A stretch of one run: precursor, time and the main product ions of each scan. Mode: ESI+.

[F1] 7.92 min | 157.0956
strong (>30%): 100.062 100.068 100.075 100.081 141.061 142.066
medium (5-30%): 96.056 96.062 141.091 142.149

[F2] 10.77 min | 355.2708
strong (>30%): 109.061 109.094 133.091 145.102 147.113 172.111 173.129 175.141 264.261 322.083

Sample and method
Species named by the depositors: Fungi
MS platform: micrOTOF
Preparation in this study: Crude extracts of fungal pure cultures analysed by UPLC-HR-ESI-MS/MS on a micrOTOF instrument.
This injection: material: crude extract of pure culture; method: UPLC-HR-ESI-MS/MS micrOTOF; setting: root endosphere of plants, Europe
Data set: Metabolomics-based chemotaxonomy of root endophytic fungi - UPLC-HR-ESI-MS/MS dataset
